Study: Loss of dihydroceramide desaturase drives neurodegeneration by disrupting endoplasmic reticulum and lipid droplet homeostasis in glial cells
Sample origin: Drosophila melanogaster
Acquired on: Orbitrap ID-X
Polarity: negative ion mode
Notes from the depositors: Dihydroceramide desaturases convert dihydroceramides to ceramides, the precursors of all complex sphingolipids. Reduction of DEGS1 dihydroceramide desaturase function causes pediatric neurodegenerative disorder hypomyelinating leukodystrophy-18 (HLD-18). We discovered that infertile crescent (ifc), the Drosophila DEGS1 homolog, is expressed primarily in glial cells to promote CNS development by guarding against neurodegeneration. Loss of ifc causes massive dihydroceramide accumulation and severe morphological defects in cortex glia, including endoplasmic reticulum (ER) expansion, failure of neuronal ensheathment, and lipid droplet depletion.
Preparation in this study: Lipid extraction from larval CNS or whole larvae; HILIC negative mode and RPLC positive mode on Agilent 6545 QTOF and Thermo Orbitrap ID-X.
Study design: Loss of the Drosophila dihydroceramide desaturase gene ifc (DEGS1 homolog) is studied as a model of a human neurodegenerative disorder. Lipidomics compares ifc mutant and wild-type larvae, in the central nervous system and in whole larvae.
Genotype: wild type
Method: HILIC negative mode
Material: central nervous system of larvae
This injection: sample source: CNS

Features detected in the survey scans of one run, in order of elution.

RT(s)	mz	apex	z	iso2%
747	144.057	2.6e3	-	-
747	151.051	2.4e3	-	-
747	454.823	2.3e3	-	-
747	141.030	2.2e3	-	-
747	154.026	2.0e3	-	-
747	432.841	2.0e3	-	-
747	317.860	2.0e3	-	-
747	135.945	1.9e3	-	-
747	150.056	1.9e3	-	-
747	162.067	1.9e3	-	-
749	112.984	4.8e3	-	-
749	103.015	3.1e3	-	-
749	155.046	2.6e3	-	-
749	110.025	2.5e3	-	-
749	165.030	2.1e3	-	-
751	135.045	9.6e3	-	-
751	126.903	7.1e3	-	-
751	88.004	3.9e3	-	-
751	133.041	3.8e3	-	-
751	116.934	3.4e3	-	-
751	162.982	2.7e3	-	-
751	161.047	2.2e3	-	-
751	131.091	2.0e3	-	-
753	416.867	5.5e3	-	-
753	159.031	4.8e3	-	-
753	100.040	3.8e3	-	-
753	283.259	3.3e3	-	-
753	144.020	3.2e3	-	-
753	570.848	3.0e3	-	-
753	123.056	2.9e3	-	-
753	132.056	2.5e3	-	-
753	135.945	2.3e3	-	-
753	146.025	2.2e3	-	-
753	327.840	2.0e3	-	-
753	122.025	2.0e3	-	-
753	364.877	2.0e3	-	-
755	74.025	2.5e4	-	-
755	83.025	2.5e4	-	-
755	74.024	6.4e3	-	-
755	94.993	5.9e3	-	-
